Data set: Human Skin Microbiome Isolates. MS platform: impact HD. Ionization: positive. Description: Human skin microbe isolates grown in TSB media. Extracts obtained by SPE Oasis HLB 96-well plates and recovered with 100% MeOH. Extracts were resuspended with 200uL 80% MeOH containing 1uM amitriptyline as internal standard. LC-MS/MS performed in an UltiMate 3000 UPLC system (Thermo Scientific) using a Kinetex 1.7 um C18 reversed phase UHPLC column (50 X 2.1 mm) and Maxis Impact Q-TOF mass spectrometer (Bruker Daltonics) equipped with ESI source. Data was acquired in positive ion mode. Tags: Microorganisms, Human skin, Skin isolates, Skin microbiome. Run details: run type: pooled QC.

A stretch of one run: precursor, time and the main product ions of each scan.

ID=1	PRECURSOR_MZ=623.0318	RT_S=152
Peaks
125.9638 | 4%
269.9222 | 5%
274.9177 | 4%
287.9353 | 5%
289.9300 | 9%
290.9138 | 5%
291.9265 | 4%
311.9347 | 4%
329.9463 | 4%
331.9433 | 15%
333.9394 | 5%
351.9511 | 11%
352.9346 | 3%
353.9455 | 6%
373.9559 | 5%
391.9674 | 3%
393.9632 | 25%
395.9588 | 5%
413.9698 | 18%
415.9650 | 14%
455.9822 | 22%
457.9786 | 6%
475.9894 | 24%
477.9847 | 42%
540.0037 | 100%
541.0057 | 11%
558.0142 | 33%
623.0313 | 82%
$$$$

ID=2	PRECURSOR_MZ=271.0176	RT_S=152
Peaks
65.0032 | 5%
92.0179 | 50%
108.0148 | 100%
109.0184 | 5%
110.0312 | 8%
115.9994 | 12%
155.9873 | 69%
156.9899 | 3%
$$$$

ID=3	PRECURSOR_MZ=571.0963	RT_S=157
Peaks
155.9868 | 4%
204.0239 | 5%
279.0770 | 15%
293.0008 | 14%
301.0601 | 100%
302.0635 | 17%
303.0587 | 4%
344.9893 | 4%
363.0014 | 7%
$$$$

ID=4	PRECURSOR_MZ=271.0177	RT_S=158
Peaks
65.0032 | 6%
92.0178 | 51%
93.0210 | 3%
108.0149 | 100%
109.0181 | 5%
110.0306 | 7%
115.9990 | 11%
155.9874 | 57%
$$$$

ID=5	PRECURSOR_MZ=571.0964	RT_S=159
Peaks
155.9873 | 5%
204.0255 | 5%
279.0775 | 10%
293.0007 | 14%
301.0605 | 100%
302.0632 | 18%
303.0550 | 5%
344.9914 | 5%
363.0004 | 6%
371.0630 | 6%
401.0180 | 4%
$$$$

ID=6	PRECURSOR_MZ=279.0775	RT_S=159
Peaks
92.0179 | 28%
93.0238 | 4%
95.0292 | 6%
107.0306 | 3%
108.0150 | 66%
109.0187 | 3%
110.0305 | 4%
122.0435 | 9%
123.0515 | 3%
124.0596 | 100%
125.0442 | 3%
125.0628 | 6%
155.9876 | 34%
186.0123 | 20%
204.0243 | 40%
213.0947 | 17%
279.0769 | 6%
$$$$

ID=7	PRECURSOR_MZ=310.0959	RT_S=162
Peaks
130.9749 | 3%
182.0388 | 16%
210.0355 | 28%
210.0728 | 23%
238.0699 | 100%
239.0715 | 11%
282.0620 | 47%
283.0674 | 4%
310.0948 | 41%
$$$$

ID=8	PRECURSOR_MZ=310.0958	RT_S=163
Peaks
182.0392 | 13%
210.0356 | 26%
210.0730 | 24%
211.0407 | 4%
211.0762 | 3%
238.0693 | 100%
239.0728 | 12%
282.0629 | 52%
283.0654 | 7%
310.0949 | 34%
$$$$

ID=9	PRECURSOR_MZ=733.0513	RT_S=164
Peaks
115.0086 | 4%
130.9750 | 39%
148.9872 | 31%
167.0001 | 12%
377.0072 | 45%
379.0053 | 4%
386.0123 | 12%
397.0196 | 5%
602.0210 | 11%
622.0286 | 100%
623.0355 | 11%
640.9988 | 3%
644.0104 | 44%
645.0110 | 10%
$$$$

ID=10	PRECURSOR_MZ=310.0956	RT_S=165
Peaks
182.0404 | 14%
210.0358 | 27%
210.0733 | 18%
211.0400 | 4%
238.0695 | 100%
239.0706 | 9%
282.0626 | 54%
283.0671 | 5%
310.0961 | 44%
$$$$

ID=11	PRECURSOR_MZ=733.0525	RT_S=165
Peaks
112.9639 | 4%
115.0077 | 5%
130.9751 | 33%
148.9876 | 25%
167.0001 | 7%
377.0081 | 51%
386.0113 | 10%
397.0197 | 4%
602.0246 | 10%
622.0312 | 100%
623.0336 | 15%
641.0016 | 3%
644.0106 | 43%
645.0138 | 7%
697.9901 | 4%
$$$$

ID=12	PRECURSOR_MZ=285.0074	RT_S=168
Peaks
65.0031 | 5%
80.0156 | 3%
92.0178 | 49%
108.0150 | 100%
109.0182 | 5%
110.0309 | 6%
129.9899 | 9%
130.9752 | 3%
155.9875 | 70%
156.9901 | 3%
$$$$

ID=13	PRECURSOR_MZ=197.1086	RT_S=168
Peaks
70.0297 | 39%
72.0461 | 15%
98.0288 | 51%
98.9443 | 25%
100.0460 | 9%
106.9781 | 11%
108.0491 | 5%
111.9980 | 10%
114.9172 | 6%
116.9585 | 13%
124.0840 | 44%
124.9943 | 8%
126.0506 | 5%
130.9758 | 8%
132.9324 | 33%
134.9741 | 7%
136.9928 | 10%
137.0450 | 6%
138.9920 | 8%
141.1130 | 7%
142.9266 | 6%
150.9457 | 16%
152.0829 | 5%
153.0415 | 23%
154.0490 | 100%
169.1113 | 25%
180.0860 | 5%
197.1071 | 22%
$$$$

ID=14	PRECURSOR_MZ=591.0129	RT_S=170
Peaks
108.0150 | 4%
155.9877 | 21%
285.0077 | 13%
287.0054 | 5%
306.9907 | 100%
307.9930 | 15%
308.9880 | 29%
309.9895 | 3%
322.9564 | 4%
325.0024 | 3%
340.9676 | 3%
358.9799 | 10%
360.9752 | 3%
376.9904 | 14%
378.9875 | 5%
$$$$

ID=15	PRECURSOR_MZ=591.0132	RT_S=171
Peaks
108.0147 | 4%
155.9875 | 22%
285.0081 | 10%
287.0069 | 4%
306.9906 | 100%
307.9924 | 13%
308.9876 | 35%
309.9901 | 3%
322.9588 | 3%
325.0027 | 4%
340.9687 | 3%
358.9798 | 11%
360.9765 | 4%
376.9895 | 15%
378.9895 | 4%
$$$$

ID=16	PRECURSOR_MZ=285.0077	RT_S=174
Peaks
65.0028 | 5%
80.0156 | 5%
92.0178 | 58%
93.0219 | 4%
98.9450 | 3%
108.0151 | 100%
109.0188 | 6%
110.0317 | 9%
129.9903 | 9%
130.9747 | 12%
148.9883 | 9%
155.9875 | 55%
167.0014 | 5%
191.0023 | 3%
$$$$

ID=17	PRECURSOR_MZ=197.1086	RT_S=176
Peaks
70.0298 | 64%
72.0463 | 27%
72.9032 | 12%
90.9152 | 8%
91.0239 | 8%
98.0296 | 61%
98.9440 | 39%
100.0449 | 12%
111.9991 | 11%
112.9633 | 9%
116.9569 | 17%
120.9816 | 7%
124.0846 | 56%
124.9922 | 21%
126.0157 | 8%
132.9323 | 21%
136.9912 | 14%
141.1127 | 10%
142.9264 | 9%
148.9901 | 8%
150.9438 | 17%
153.0403 | 19%
154.0485 | 100%
155.0062 | 7%
155.0514 | 13%
168.9636 | 7%
169.1102 | 29%
197.1076 | 30%
$$$$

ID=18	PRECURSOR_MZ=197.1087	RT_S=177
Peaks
70.0298 | 50%
70.9219 | 6%
72.0458 | 16%
72.9012 | 10%
92.9895 | 9%
98.0298 | 59%
98.9452 | 26%
99.0299 | 7%
106.9793 | 7%
111.9987 | 10%
116.9575 | 11%
120.9802 | 9%
124.0847 | 55%
124.9921 | 23%
126.0516 | 6%
132.9314 | 36%
136.9928 | 8%
141.1143 | 15%
146.9987 | 6%
150.9447 | 26%
153.0421 | 20%
154.0498 | 100%
155.0060 | 8%
155.0533 | 8%
155.9507 | 6%
169.1117 | 20%
195.0919 | 8%
197.1082 | 25%
$$$$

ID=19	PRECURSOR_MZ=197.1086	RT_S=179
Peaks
70.0303 | 59%
72.0459 | 16%
72.9023 | 8%
98.0294 | 39%
98.9443 | 26%
100.0440 | 17%
111.9967 | 14%
114.9186 | 5%
116.9582 | 10%
124.0835 | 43%
124.9911 | 11%
126.0482 | 5%
130.9754 | 6%
132.9317 | 22%
134.9724 | 5%
136.9934 | 9%
137.0437 | 5%
140.9992 | 8%
141.1151 | 14%
142.9274 | 11%
150.9435 | 15%
153.0418 | 23%
154.0501 | 100%
155.0036 | 8%
155.0520 | 8%
169.1109 | 29%
195.0901 | 7%
197.1086 | 24%
$$$$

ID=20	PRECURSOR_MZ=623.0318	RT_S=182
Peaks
125.9643 | 5%
269.9227 | 5%
274.9177 | 3%
287.9349 | 4%
289.9304 | 8%
290.9151 | 5%
291.9254 | 5%
309.9403 | 4%
311.9369 | 4%
329.9470 | 5%
331.9433 | 14%
333.9374 | 4%
351.9517 | 10%
353.9464 | 5%
373.9562 | 4%
393.9629 | 25%
395.9579 | 4%
413.9699 | 17%
415.9656 | 14%
455.9828 | 20%
457.9783 | 7%
475.9895 | 23%
477.9849 | 39%
478.9840 | 4%
540.0034 | 100%
541.0060 | 9%
558.0150 | 33%
623.0315 | 83%
$$$$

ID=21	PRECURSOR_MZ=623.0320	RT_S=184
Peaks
125.9646 | 4%
269.9222 | 5%
287.9349 | 5%
289.9313 | 8%
290.9141 | 4%
291.9255 | 5%
309.9391 | 4%
311.9362 | 4%
329.9471 | 4%
331.9440 | 13%
333.9394 | 4%
349.9555 | 4%
351.9506 | 11%
353.9467 | 5%
373.9556 | 4%
393.9631 | 26%
395.9583 | 5%
413.9701 | 16%
415.9665 | 13%
455.9825 | 21%
457.9782 | 7%
475.9897 | 25%
477.9850 | 40%
478.9839 | 4%
540.0036 | 100%
541.0073 | 10%
558.0157 | 33%
623.0320 | 85%
$$$$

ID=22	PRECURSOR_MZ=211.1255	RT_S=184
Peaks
70.0300 | 86%
72.0098 | 22%
82.9470 | 6%
86.0634 | 24%
92.9895 | 9%
98.0297 | 52%
98.9457 | 8%
104.9835 | 7%
110.0305 | 8%
111.9987 | 7%
112.9610 | 8%
114.0626 | 42%
122.9965 | 14%
127.0605 | 11%
130.9717 | 7%
134.9967 | 10%
137.0441 | 7%
138.1019 | 100%
139.1063 | 7%
148.9857 | 10%
153.0414 | 20%
154.0510 | 95%
155.0525 | 9%
155.1308 | 8%
166.1001 | 7%
183.1277 | 36%
194.0962 | 16%
211.1251 | 78%
$$$$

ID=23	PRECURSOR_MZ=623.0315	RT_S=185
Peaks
125.9643 | 5%
269.9225 | 6%
287.9340 | 5%
289.9307 | 9%
290.9158 | 5%
291.9256 | 5%
311.9365 | 4%
329.9464 | 5%
331.9436 | 15%
333.9384 | 4%
349.9551 | 4%
351.9509 | 10%
353.9464 | 5%
373.9567 | 5%
393.9627 | 28%
395.9601 | 4%
411.9737 | 4%
413.9698 | 18%
415.9662 | 16%
455.9829 | 22%
457.9777 | 7%
475.9894 | 25%
477.9849 | 41%
478.9823 | 4%
540.0033 | 100%
541.0061 | 10%
558.0150 | 33%
623.0314 | 88%
$$$$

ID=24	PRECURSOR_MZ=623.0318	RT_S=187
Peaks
125.9642 | 5%
245.9214 | 3%
269.9236 | 5%
287.9356 | 4%
289.9308 | 8%
290.9142 | 5%
291.9252 | 4%
329.9475 | 4%
331.9432 | 13%
333.9402 | 4%
349.9549 | 4%
351.9502 | 11%
352.9362 | 3%
353.9465 | 6%
373.9558 | 5%
393.9629 | 24%
395.9593 | 5%
413.9697 | 17%
415.9653 | 15%
455.9820 | 21%
457.9785 | 6%
475.9897 | 24%
477.9847 | 40%
478.9818 | 4%
540.0037 | 100%
541.0046 | 11%
558.0150 | 31%
623.0316 | 84%
$$$$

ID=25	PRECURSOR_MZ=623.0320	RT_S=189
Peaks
125.9646 | 5%
269.9230 | 5%
274.9172 | 4%
287.9354 | 5%
289.9301 | 9%
290.9142 | 5%
291.9261 | 4%
309.9399 | 4%
311.9356 | 4%
329.9474 | 4%
331.9429 | 15%
333.9397 | 4%
351.9501 | 10%
352.9351 | 4%
353.9458 | 5%
373.9546 | 5%
393.9626 | 28%
395.9583 | 4%
413.9703 | 17%
415.9659 | 14%
455.9822 | 23%
457.9775 | 7%
475.9891 | 25%
477.9850 | 38%
540.0035 | 100%
541.0060 | 9%
558.0142 | 32%
623.0311 | 84%
$$$$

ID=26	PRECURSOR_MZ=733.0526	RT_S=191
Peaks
115.0066 | 5%
127.0595 | 3%
130.9749 | 44%
148.9876 | 30%
167.0011 | 14%
171.0566 | 3%
376.6974 | 4%
377.0092 | 52%
386.0134 | 15%
397.0203 | 4%
602.0193 | 11%
622.0274 | 100%
623.0319 | 15%
641.0018 | 4%
644.0090 | 49%
645.0138 | 7%
697.9877 | 3%
$$$$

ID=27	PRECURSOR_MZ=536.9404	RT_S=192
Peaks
70.0302 | 28%
84.0482 | 15%
110.0428 | 8%
116.0413 | 8%
120.0521 | 14%
127.0624 | 6%
129.0753 | 36%
130.0782 | 11%
130.9740 | 11%
136.0497 | 13%
148.9896 | 7%
166.0643 | 13%
169.1114 | 27%
181.0745 | 7%
197.1090 | 11%
209.0733 | 7%
215.1041 | 9%
217.1126 | 13%
226.1383 | 32%
240.1161 | 11%
245.1131 | 9%
261.1088 | 7%
263.1249 | 100%
264.1281 | 11%
326.1614 | 12%
371.1624 | 11%
389.1765 | 14%
409.2312 | 7%
$$$$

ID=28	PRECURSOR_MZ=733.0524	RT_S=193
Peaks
115.0078 | 4%
130.9745 | 30%
148.9875 | 33%
150.9838 | 4%
167.0003 | 16%
171.0540 | 6%
223.0292 | 5%
367.0076 | 4%
376.6988 | 3%
377.0076 | 58%
378.0091 | 4%
386.0132 | 17%
397.0174 | 5%
602.0198 | 11%
622.0292 | 100%
623.0308 | 20%
624.0351 | 4%
640.9990 | 5%
644.0113 | 48%
645.0100 | 5%
$$$$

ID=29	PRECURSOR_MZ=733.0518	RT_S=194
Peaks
70.0300 | 4%
115.0083 | 4%
127.0614 | 4%
129.0756 | 4%
130.9748 | 39%
134.9700 | 4%
148.9878 | 29%
155.0574 | 4%
167.0008 | 18%
189.0649 | 4%
377.0076 | 70%
386.0153 | 10%
397.0270 | 5%
602.0205 | 12%
622.0276 | 100%
623.0331 | 18%
624.0344 | 4%
641.0051 | 6%
644.0081 | 54%
645.0153 | 7%
697.9897 | 3%
$$$$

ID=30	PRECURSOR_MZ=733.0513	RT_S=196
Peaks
86.0280 | 5%
112.9615 | 3%
115.0086 | 10%
127.0578 | 4%
130.9750 | 34%
143.0936 | 3%
148.9883 | 26%
155.0597 | 4%
167.0011 | 13%
171.0543 | 4%
223.0330 | 4%
377.0088 | 45%
386.0107 | 8%
397.0211 | 6%
602.0219 | 10%
622.0286 | 100%
623.0368 | 14%
644.0111 | 52%
645.0126 | 8%
$$$$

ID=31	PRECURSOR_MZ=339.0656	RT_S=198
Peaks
65.0036 | 7%
108.0151 | 6%
110.0118 | 4%
120.0161 | 29%
125.0306 | 5%
126.0365 | 14%
130.9749 | 7%
136.0127 | 12%
140.0201 | 7%
141.0275 | 5%
148.0271 | 19%
148.9876 | 5%
150.0311 | 4%
154.0368 | 100%
155.0444 | 79%
156.0520 | 61%
157.0249 | 18%
157.0544 | 6%
173.0382 | 6%
183.9859 | 22%
201.0331 | 9%
205.0192 | 7%
218.0073 | 6%
223.0312 | 5%
247.0314 | 8%
258.0564 | 5%
273.0840 | 16%
339.0643 | 52%
$$$$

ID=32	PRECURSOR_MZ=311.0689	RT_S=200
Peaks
92.0178 | 16%
108.0149 | 41%
127.0229 | 4%
141.0279 | 5%
154.0371 | 12%
155.0445 | 7%
155.9875 | 34%
156.0529 | 100%
157.0558 | 6%
173.0360 | 11%
218.0047 | 8%
230.0625 | 6%
245.0868 | 13%
311.0687 | 13%
$$$$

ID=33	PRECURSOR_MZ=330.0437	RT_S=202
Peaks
92.0155 | 16%
108.0154 | 41%
127.0214 | 17%
139.9901 | 14%
154.0364 | 33%
155.9877 | 73%
156.0524 | 100%
170.0257 | 13%
177.0310 | 15%
214.0712 | 13%
218.0026 | 12%
230.0295 | 17%
241.0605 | 12%
248.0413 | 17%
311.0692 | 85%
312.0715 | 17%
$$$$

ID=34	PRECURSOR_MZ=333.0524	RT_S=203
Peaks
110.0400 | 8%
130.9749 | 17%
148.9868 | 6%
156.0545 | 5%
177.0314 | 8%
241.0595 | 5%
333.0522 | 100%
$$$$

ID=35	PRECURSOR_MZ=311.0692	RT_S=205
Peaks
92.0182 | 19%
108.0149 | 48%
127.0231 | 6%
141.0276 | 7%
154.0369 | 14%
155.0454 | 7%
155.9875 | 35%
156.0529 | 100%
157.0568 | 4%
173.0357 | 13%
218.0050 | 7%
230.0623 | 5%
245.0873 | 11%
311.0690 | 10%
$$$$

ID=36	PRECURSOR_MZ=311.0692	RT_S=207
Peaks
92.0178 | 15%
93.0252 | 3%
108.0148 | 37%
127.0224 | 4%
130.9770 | 5%
141.0267 | 4%
148.9888 | 6%
154.0366 | 10%
155.0452 | 4%
155.9867 | 36%
156.0529 | 100%
157.0570 | 5%
173.0361 | 13%
191.0016 | 3%
218.0039 | 10%
230.0628 | 7%
245.0869 | 10%
311.0691 | 9%
$$$$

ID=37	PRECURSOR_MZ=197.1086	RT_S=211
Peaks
70.0306 | 58%
72.0472 | 7%
72.9024 | 11%
90.9145 | 5%
98.0294 | 43%
98.9441 | 29%
100.0443 | 12%
106.9778 | 10%
111.9980 | 9%
113.0428 | 7%
116.9562 | 8%
121.0479 | 7%
124.0853 | 35%
124.9916 | 7%
126.0513 | 6%
130.9765 | 10%
132.9326 | 16%
136.9934 | 9%
137.0437 | 8%
141.1137 | 13%
148.9880 | 6%
150.9453 | 13%
153.0412 | 21%
154.0493 | 100%
155.0064 | 7%
169.0759 | 6%
169.1102 | 31%
197.1077 | 29%
$$$$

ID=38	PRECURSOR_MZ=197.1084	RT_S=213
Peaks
70.0298 | 64%
71.9187 | 8%
72.0460 | 16%
72.9028 | 7%
82.9476 | 7%
96.0484 | 5%
98.0294 | 65%
98.9445 | 30%
98.9744 | 5%
100.0447 | 14%
106.9796 | 8%
110.0409 | 5%
111.9982 | 7%
116.9571 | 9%
124.0837 | 37%
124.9917 | 12%
130.9761 | 5%
132.9323 | 22%
136.9960 | 7%
137.0468 | 8%
141.1148 | 14%
150.9438 | 15%
152.0806 | 10%
153.0407 | 27%
154.0502 | 100%
155.0536 | 17%
169.1114 | 39%
197.1078 | 29%
$$$$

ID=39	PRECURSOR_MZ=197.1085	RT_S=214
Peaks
70.0297 | 40%
70.9222 | 7%
72.0465 | 9%
92.9879 | 12%
98.0300 | 42%
98.9437 | 24%
99.0336 | 5%
100.0456 | 9%
110.0427 | 6%
111.9990 | 7%
114.9181 | 6%
116.9596 | 9%
123.0646 | 6%
124.0850 | 39%
124.9906 | 15%
132.9319 | 12%
136.9954 | 8%
138.9918 | 6%
140.9974 | 5%
141.1148 | 7%
148.9871 | 5%
150.9419 | 12%
152.0838 | 6%
152.9833 | 6%
153.0421 | 34%
154.0493 | 100%
169.1109 | 27%
197.1086 | 27%
$$$$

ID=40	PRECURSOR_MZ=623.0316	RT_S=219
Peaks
125.9642 | 5%
245.9210 | 4%
269.9223 | 5%
287.9346 | 5%
289.9300 | 8%
290.9145 | 6%
291.9263 | 5%
311.9360 | 3%
329.9476 | 4%
331.9435 | 14%
333.9399 | 4%
349.9551 | 3%
351.9509 | 11%
353.9461 | 5%
373.9556 | 4%
393.9634 | 26%
395.9587 | 5%
413.9708 | 16%
415.9661 | 14%
455.9827 | 21%
457.9789 | 7%
475.9885 | 23%
477.9846 | 36%
478.9843 | 4%
540.0035 | 100%
541.0055 | 10%
558.0148 | 30%
623.0313 | 88%
$$$$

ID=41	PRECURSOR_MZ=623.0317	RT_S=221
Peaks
125.9645 | 4%
269.9226 | 5%
287.9350 | 5%
289.9305 | 8%
290.9149 | 5%
291.9260 | 4%
309.9402 | 4%
311.9352 | 4%
329.9474 | 5%
331.9431 | 14%
333.9381 | 4%
351.9504 | 11%
353.9467 | 6%
373.9566 | 5%
391.9691 | 4%
393.9634 | 28%
395.9582 | 5%
413.9706 | 18%
415.9661 | 16%
455.9822 | 22%
457.9783 | 7%
475.9893 | 24%
477.9850 | 39%
478.9838 | 4%
540.0037 | 100%
541.0057 | 9%
558.0146 | 35%
623.0314 | 91%
$$$$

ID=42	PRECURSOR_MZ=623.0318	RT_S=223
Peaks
125.9645 | 4%
269.9230 | 5%
287.9339 | 5%
289.9299 | 8%
290.9144 | 6%
291.9255 | 5%
311.9361 | 4%
329.9476 | 4%
331.9433 | 14%
333.9390 | 4%
351.9505 | 11%
352.9355 | 4%
353.9476 | 6%
373.9554 | 4%
391.9670 | 4%
393.9630 | 26%
395.9586 | 5%
413.9696 | 16%
415.9656 | 14%
455.9822 | 21%
457.9775 | 6%
475.9896 | 23%
477.9849 | 40%
478.9829 | 5%
540.0031 | 100%
541.0066 | 11%
558.0144 | 33%
623.0312 | 90%
$$$$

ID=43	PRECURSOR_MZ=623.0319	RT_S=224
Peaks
125.9647 | 4%
269.9226 | 5%
274.9185 | 4%
287.9342 | 4%
289.9300 | 8%
290.9142 | 4%
291.9269 | 5%
309.9398 | 4%
311.9358 | 4%
329.9476 | 5%
331.9431 | 13%
333.9398 | 4%
351.9498 | 10%
352.9354 | 3%
353.9475 | 6%
373.9566 | 5%
393.9632 | 26%
395.9598 | 5%
413.9708 | 15%
415.9658 | 12%
455.9818 | 21%
457.9776 | 6%
475.9889 | 23%
477.9851 | 38%
540.0038 | 100%
541.0059 | 10%
558.0145 | 33%
623.0314 | 85%
$$$$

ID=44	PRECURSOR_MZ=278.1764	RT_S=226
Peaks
84.0479 | 6%
91.0224 | 41%
103.0240 | 5%
105.0400 | 52%
115.0257 | 12%
117.0416 | 61%
129.0431 | 22%
141.0444 | 9%
153.0458 | 4%
155.0616 | 40%
178.0562 | 28%
179.0637 | 35%
190.0572 | 7%
191.0650 | 100%
192.0709 | 24%
193.0803 | 15%
203.0662 | 31%
204.0736 | 32%
205.0816 | 53%
206.0853 | 7%
207.0976 | 5%
217.0829 | 11%
218.0907 | 70%
219.0942 | 9%
231.0995 | 5%
233.1152 | 78%
234.1186 | 10%
278.1763 | 35%
$$$$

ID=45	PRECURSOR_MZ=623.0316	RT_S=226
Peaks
125.9635 | 4%
269.9209 | 4%
287.9346 | 5%
289.9301 | 7%
290.9158 | 4%
291.9266 | 4%
311.9366 | 4%
331.9432 | 12%
333.9395 | 4%
351.9504 | 10%
353.9450 | 5%
373.9558 | 4%
393.9636 | 23%
395.9593 | 4%
413.9703 | 15%
415.9650 | 13%
455.9825 | 20%
457.9773 | 6%
475.9894 | 23%
477.9850 | 37%
478.9809 | 4%
540.0038 | 100%
541.0063 | 11%
558.0145 | 34%
559.0187 | 4%
623.0314 | 89%
$$$$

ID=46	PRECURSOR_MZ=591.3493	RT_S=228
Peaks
117.0428 | 3%
233.1158 | 18%
234.1208 | 3%
278.1761 | 100%
279.1802 | 23%
$$$$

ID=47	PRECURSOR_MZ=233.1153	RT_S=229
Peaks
91.0222 | 41%
103.0236 | 7%
105.0401 | 25%
115.0253 | 14%
117.0416 | 28%
128.0357 | 7%
129.0431 | 20%
141.0443 | 10%
153.0471 | 5%
155.0619 | 25%
165.0471 | 7%
178.0558 | 35%
179.0639 | 12%
189.0491 | 9%
190.0568 | 19%
191.0649 | 73%
192.0719 | 21%
202.0580 | 19%
203.0659 | 100%
204.0735 | 61%
205.0816 | 45%
215.0667 | 8%
216.0748 | 10%
217.0830 | 49%
218.0908 | 94%
219.0951 | 10%
231.0992 | 7%
233.1160 | 49%
$$$$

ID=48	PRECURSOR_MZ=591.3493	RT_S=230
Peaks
191.0650 | 4%
233.1160 | 18%
234.1191 | 4%
278.1764 | 100%
279.1803 | 21%
$$$$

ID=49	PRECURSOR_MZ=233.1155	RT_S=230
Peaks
91.0225 | 48%
105.0408 | 21%
115.0253 | 16%
117.0418 | 31%
128.0359 | 8%
129.0431 | 18%
141.0446 | 16%
153.0466 | 6%
154.0532 | 5%
155.0375 | 5%
155.0625 | 19%
165.0471 | 8%
178.0557 | 37%
179.0615 | 11%
189.0488 | 5%
190.0570 | 17%
191.0658 | 75%
192.0719 | 17%
202.0579 | 23%
203.0661 | 87%
204.0736 | 68%
205.0815 | 44%
215.0672 | 6%
216.0740 | 11%
217.0822 | 41%
218.0903 | 100%
219.0927 | 10%
233.1158 | 37%
$$$$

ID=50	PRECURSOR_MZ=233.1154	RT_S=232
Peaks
91.0222 | 46%
103.0253 | 9%
105.0401 | 34%
115.0265 | 21%
117.0417 | 18%
128.0364 | 9%
129.0434 | 9%
130.9760 | 10%
141.0440 | 15%
148.9847 | 9%
154.0521 | 10%
155.0605 | 18%
178.0560 | 33%
179.0596 | 8%
189.0484 | 13%
190.0577 | 23%
191.0649 | 93%
192.0715 | 25%
193.0805 | 10%
202.0583 | 26%
203.0656 | 94%
204.0723 | 70%
205.0822 | 59%
215.0649 | 15%
217.0838 | 64%
218.0909 | 100%
219.0936 | 11%
233.1162 | 43%
$$$$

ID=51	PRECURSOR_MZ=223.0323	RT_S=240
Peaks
118.9712 | 4%
121.0048 | 3%
130.9751 | 15%
132.9896 | 4%
138.8982 | 3%
148.9888 | 13%
150.9973 | 3%
169.0125 | 11%
178.9419 | 5%
189.0007 | 3%
190.9795 | 54%
191.9817 | 11%
192.9772 | 7%
194.9745 | 3%
196.9572 | 8%
197.9517 | 3%
207.0134 | 57%
208.0156 | 10%
208.9926 | 100%
209.9912 | 12%
210.9927 | 8%
214.9709 | 6%
$$$$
